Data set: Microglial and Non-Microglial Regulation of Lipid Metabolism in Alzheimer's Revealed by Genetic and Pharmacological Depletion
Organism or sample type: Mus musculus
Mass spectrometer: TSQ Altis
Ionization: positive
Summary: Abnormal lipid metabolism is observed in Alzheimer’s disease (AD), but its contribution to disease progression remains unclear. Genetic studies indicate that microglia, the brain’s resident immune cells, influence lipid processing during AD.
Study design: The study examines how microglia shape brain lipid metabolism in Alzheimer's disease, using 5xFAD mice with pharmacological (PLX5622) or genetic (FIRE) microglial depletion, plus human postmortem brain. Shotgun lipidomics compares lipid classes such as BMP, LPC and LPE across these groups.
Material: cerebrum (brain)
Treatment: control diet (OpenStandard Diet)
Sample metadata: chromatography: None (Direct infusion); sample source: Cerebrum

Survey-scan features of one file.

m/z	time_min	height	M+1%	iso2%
922.4	6.01	1.7e5	-	-
678.0	6.01	1.4e5	-	-
962.8	6.03	1.9e5	-	-
649.8	6.03	1.9e5	-	-
620.0	6.03	1.6e5	-	-
845.1	6.03	1.5e5	-	-
646.0	6.04	2.0e5	-	-
897.1	6.04	1.8e5	-	-
924.9	6.04	1.8e5	-	-
991.5	6.04	1.6e5	-	-
652.7	6.04	1.3e5	-	-
609.9	6.05	1.4e5	-	-
656.3	6.05	1.4e5	-	-
939.1	6.07	1.9e5	-	-
867.0	6.07	1.4e5	-	-
918.1	6.08	1.9e5	-	-
868.0	6.08	1.8e5	-	-
923.3	6.08	1.8e5	89	-
714.3	6.12	1.4e5	-	-
607.1	6.13	1.6e5	-	-
628.2	6.13	1.6e5	-	-
668.1	6.15	1.5e5	-	-
621.1	6.16	1.9e5	-	-
939.3	6.16	1.5e5	-	-
896.0	6.17	2.0e5	-	-
893.5	6.17	2.0e5	-	-
940.2	6.17	1.9e5	-	-
994.0	6.17	1.8e5	-	-
728.1	6.17	1.5e5	-	-
666.1	6.17	1.0e5	-	-
943.2	6.19	2.0e5	-	-
934.1	6.19	1.8e5	-	-
978.2	6.19	1.7e5	-	-
979.0	6.20	1.7e5	-	-
704.1	6.20	1.7e5	-	-
857.3	6.20	1.4e5	-	-
626.8	6.21	1.4e5	-	-
891.4	6.23	2.0e5	-	-
987.2	6.23	1.9e5	-	-
950.3	6.23	1.7e5	-	-
